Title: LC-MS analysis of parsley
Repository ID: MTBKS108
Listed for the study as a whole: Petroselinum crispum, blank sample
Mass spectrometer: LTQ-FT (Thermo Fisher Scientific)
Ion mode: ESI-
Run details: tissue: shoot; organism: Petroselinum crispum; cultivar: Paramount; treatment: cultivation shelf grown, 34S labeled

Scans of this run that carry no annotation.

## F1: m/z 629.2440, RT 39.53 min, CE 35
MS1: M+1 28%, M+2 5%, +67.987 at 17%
291.288 100
443.234 78
273.170 59
457.230 27
337.207 26
610.888 16
585.386 13
611.573 13
497.316 10
193.122 9

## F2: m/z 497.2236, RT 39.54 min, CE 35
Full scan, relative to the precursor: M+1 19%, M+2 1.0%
453.291 100
463.133 15
480.364 5
481.474 4
438.418 3

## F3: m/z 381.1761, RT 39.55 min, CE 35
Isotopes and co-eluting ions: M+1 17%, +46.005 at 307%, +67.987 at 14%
249.121 100
176.976 41
161.035 8

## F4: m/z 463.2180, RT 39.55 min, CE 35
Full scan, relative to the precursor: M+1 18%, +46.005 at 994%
331.297 100
161.051 52
148.987 14
445.454 13
142.958 10
233.085 9
417.460 8
403.432 6
419.314 6
178.991 6

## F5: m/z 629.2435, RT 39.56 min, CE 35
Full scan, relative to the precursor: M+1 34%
291.196 100
443.185 77
273.096 52
611.273 26
337.188 23
497.295 16
457.281 13
235.151 8
496.485 7
484.418 7

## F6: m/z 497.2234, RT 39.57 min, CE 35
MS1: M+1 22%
453.342 100
463.285 35
480.364 11
438.317 7
481.298 6
322.339 6
439.319 4
175.027 4
321.369 3

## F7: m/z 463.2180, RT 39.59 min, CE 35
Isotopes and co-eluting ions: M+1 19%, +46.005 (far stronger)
331.109 100
161.058 59
293.255 20
149.008 17
233.023 13
178.998 12
191.098 9
142.887 9
158.922 6
445.458 5

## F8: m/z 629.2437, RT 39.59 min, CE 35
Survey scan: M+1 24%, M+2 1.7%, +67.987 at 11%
291.170 100
443.269 79
273.191 57
337.221 24
610.937 12
484.331 11
277.211 9
483.394 9
235.079 8
457.269 8

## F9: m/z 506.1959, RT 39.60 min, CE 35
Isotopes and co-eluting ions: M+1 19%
459.212 100
460.245 79
487.225 57
488.375 32
445.247 19
401.268 13
462.284 11
157.043 11
475.369 11
174.956 9

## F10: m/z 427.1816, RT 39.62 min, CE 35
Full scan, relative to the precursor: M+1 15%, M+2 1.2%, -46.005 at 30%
382.192 100
381.272 70

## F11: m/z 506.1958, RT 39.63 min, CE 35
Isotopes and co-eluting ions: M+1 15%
488.321 100
460.054 67
487.331 33
462.262 15
387.116 13
374.182 11
174.930 11
446.365 9
373.269 8
337.103 7

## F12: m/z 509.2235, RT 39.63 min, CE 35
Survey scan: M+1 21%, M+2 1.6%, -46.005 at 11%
465.398 100
464.319 13
463.248 9
467.323 3
493.339 3

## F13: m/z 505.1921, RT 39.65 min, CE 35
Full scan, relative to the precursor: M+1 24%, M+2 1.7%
459.217 100
486.074 38
487.205 36
400.326 14
399.042 7
445.351 6
475.175 6
160.938 4
473.731 4
293.203 4

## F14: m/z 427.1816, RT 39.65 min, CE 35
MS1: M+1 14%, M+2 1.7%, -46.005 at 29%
382.291 100
381.140 28
384.204 3

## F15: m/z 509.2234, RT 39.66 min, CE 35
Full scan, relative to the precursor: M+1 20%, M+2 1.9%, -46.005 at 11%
465.355 100
464.283 16
463.236 6
467.298 4

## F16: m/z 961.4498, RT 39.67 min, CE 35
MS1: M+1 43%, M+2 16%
917.358 100
943.275 21
837.993 11
944.260 9
873.534 9
929.606 7
930.341 7
938.865 6
839.368 5
677.320 4

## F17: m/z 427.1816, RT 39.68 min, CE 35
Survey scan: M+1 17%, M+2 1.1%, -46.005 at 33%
382.326 100
381.470 10
384.209 8

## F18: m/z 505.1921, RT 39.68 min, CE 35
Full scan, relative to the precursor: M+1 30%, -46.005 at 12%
459.166 100
486.181 86
487.285 47
400.248 32
399.312 21
401.260 14
474.291 11
445.239 8
157.022 8
418.405 6

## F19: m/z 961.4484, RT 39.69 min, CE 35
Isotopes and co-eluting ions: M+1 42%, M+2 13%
917.680 100
916.823 55
895.540 15
875.400 14
421.180 13
785.461 10
943.264 8
613.558 7
941.049 6
784.466 6

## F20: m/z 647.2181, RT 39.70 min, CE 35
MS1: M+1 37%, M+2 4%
603.309 100
397.140 4
629.298 4
561.342 3

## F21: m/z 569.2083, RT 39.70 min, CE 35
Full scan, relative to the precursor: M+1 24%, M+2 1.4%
394.395 100
552.435 86
393.376 72
551.382 68
526.481 68
525.832 23
376.385 11
447.108 10
455.474 9
375.353 8

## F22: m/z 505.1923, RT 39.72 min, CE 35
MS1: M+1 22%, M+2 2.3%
459.122 100
487.352 87
486.259 62
400.287 18
445.279 15
399.339 12
174.988 12
401.193 11
474.281 10
235.096 9

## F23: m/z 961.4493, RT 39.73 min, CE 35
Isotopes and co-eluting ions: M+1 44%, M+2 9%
917.458 100
916.827 18
943.421 14
453.245 14
839.520 14
875.483 13
881.924 12
581.436 10
930.653 9
329.189 9

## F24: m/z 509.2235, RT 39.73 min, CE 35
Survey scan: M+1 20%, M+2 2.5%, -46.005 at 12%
465.406 100
464.727 21
463.489 11
467.240 8
449.181 4
493.264 3

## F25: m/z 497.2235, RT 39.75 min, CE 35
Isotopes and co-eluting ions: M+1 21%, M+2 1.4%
321.219 100
479.276 99
437.355 52
417.340 44
174.969 28
451.211 24
335.284 24
379.400 23
156.830 18
453.223 17

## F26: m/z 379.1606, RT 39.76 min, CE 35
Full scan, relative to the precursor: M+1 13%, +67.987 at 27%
217.103 100
259.120 22
361.269 11
199.082 9
213.166 8
155.151 7

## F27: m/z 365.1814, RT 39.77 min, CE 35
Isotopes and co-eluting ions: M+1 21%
347.325 100
203.164 66
157.160 8
319.333 6
301.219 5
245.079 4
113.019 3

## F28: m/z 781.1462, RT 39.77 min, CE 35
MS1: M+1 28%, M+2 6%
693.254 100
736.963 13
489.216 10
531.328 3

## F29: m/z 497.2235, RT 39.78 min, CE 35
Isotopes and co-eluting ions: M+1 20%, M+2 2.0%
479.311 100
321.263 96
437.319 70
174.985 46
417.323 20
160.979 18
453.102 18
451.211 17
335.340 14
156.935 13

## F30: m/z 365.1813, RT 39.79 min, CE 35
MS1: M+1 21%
347.351 100
203.073 75
157.060 8
319.340 7
245.197 6
301.366 4

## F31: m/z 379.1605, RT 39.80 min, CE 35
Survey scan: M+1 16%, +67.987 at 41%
217.069 100
259.181 18
361.266 10
213.170 8
155.039 8
199.078 7

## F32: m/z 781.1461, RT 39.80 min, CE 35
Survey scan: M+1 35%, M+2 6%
693.233 100
737.027 11
489.281 7
531.215 5
736.414 4

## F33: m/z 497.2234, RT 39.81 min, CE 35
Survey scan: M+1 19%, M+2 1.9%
479.278 100
437.390 75
321.318 70
335.095 36
451.361 21
461.408 20
175.021 20
156.949 15
417.439 12
379.317 11

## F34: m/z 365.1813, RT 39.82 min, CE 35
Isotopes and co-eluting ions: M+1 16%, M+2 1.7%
347.244 100
203.083 64
157.114 8
319.310 5
245.157 4
160.891 4

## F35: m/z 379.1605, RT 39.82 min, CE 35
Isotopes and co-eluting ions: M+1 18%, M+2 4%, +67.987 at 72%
217.104 100
259.204 21
361.172 11
199.073 8
213.174 8
155.052 6

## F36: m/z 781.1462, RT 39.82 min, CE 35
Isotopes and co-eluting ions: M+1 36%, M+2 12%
693.185 100
736.982 16
489.241 8
531.207 6

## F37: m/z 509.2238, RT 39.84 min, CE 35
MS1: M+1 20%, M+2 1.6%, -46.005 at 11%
463.237 100

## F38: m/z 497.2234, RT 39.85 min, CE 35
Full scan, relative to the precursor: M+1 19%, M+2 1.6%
321.317 100
479.285 92
437.259 65
480.370 39
175.068 34
157.064 23
322.236 20
417.223 19
335.312 18
461.361 17

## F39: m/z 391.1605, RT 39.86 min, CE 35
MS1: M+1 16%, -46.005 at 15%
345.247 100
373.338 7
333.289 5

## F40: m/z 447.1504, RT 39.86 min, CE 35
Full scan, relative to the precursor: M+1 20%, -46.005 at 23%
429.275 100
401.259 95
284.179 73
285.106 68
235.126 43
363.312 43
297.989 40
386.212 38
326.289 36
256.972 29

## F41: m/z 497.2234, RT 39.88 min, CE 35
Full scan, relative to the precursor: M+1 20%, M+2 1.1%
479.300 100
321.197 73
437.344 61
175.019 24
438.367 16
156.948 13
161.020 13
480.286 13
461.345 12
322.087 11

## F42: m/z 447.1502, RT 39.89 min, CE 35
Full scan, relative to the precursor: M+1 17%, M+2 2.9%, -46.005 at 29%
429.487 100
373.187 59
285.139 46
401.239 41
243.148 40
428.297 35
327.298 30
279.074 28
237.950 22
234.847 20

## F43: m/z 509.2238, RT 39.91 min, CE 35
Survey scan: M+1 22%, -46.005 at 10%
463.291 100
462.514 11
333.321 3
449.205 3

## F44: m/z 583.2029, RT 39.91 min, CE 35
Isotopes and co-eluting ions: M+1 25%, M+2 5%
407.343 100
565.331 33
457.245 11
537.358 11
419.378 10
417.240 9
547.374 6
431.223 5
479.252 5
365.049 5

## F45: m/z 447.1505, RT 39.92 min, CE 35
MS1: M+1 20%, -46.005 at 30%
401.078 100
429.412 87
387.290 40
287.321 30
284.164 26
196.891 24
357.273 18
361.404 18
347.240 17
327.138 16

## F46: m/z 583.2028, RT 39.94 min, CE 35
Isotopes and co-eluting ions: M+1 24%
407.283 100
419.306 16
564.664 12
397.444 10
565.454 9
563.270 9
537.391 8
376.744 8
445.162 7
297.255 7

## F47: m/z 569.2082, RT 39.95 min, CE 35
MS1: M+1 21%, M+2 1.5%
393.375 100
551.378 43
525.310 32
509.316 14
375.236 9
407.327 6
383.429 5
377.284 5
361.272 5
445.180 4

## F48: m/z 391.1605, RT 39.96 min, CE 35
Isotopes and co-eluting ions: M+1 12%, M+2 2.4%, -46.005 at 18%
345.237 100

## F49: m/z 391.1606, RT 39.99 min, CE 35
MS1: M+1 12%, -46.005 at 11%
345.244 100

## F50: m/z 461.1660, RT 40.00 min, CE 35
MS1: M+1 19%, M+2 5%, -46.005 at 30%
415.313 100
341.187 11
293.073 8
329.183 7
367.172 6
190.977 6
299.174 5
167.092 5
233.100 4
235.044 4

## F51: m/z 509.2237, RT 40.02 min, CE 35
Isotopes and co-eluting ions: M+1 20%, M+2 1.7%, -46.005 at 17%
463.240 100
464.361 91
449.328 8
491.349 7
492.176 4
333.218 3

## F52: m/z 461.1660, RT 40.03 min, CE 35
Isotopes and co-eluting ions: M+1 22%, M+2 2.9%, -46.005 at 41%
415.293 100
293.107 6
329.155 5
191.041 5
341.212 5
367.235 4

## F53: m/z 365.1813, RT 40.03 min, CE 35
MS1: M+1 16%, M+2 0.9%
348.302 100
347.264 70
203.081 68
204.157 36
319.284 8
157.116 7
320.315 6
245.203 5
302.246 4
185.183 3

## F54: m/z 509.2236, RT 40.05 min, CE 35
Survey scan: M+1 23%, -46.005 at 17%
464.373 100
463.330 53
491.391 10
333.322 6
492.304 3

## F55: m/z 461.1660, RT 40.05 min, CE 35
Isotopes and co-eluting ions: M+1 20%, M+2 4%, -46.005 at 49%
415.197 100
341.236 8
191.010 6
329.221 6
298.974 5
367.294 5
293.224 4
167.035 4
148.979 4

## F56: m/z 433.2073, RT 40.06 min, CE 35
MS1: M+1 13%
387.266 100

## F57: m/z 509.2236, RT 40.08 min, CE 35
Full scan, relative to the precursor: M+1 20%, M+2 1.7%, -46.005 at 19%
463.284 100
464.350 70
491.209 5
492.282 4
335.276 4

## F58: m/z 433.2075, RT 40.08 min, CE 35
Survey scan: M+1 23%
387.264 100

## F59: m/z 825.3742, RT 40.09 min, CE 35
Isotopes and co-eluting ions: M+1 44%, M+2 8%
781.407 100
361.308 26
739.579 22
703.181 22
341.197 19
780.515 19
793.387 19
649.437 14
735.696 13
807.463 10

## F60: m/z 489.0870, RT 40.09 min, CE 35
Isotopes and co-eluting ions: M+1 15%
407.156 100
227.079 50
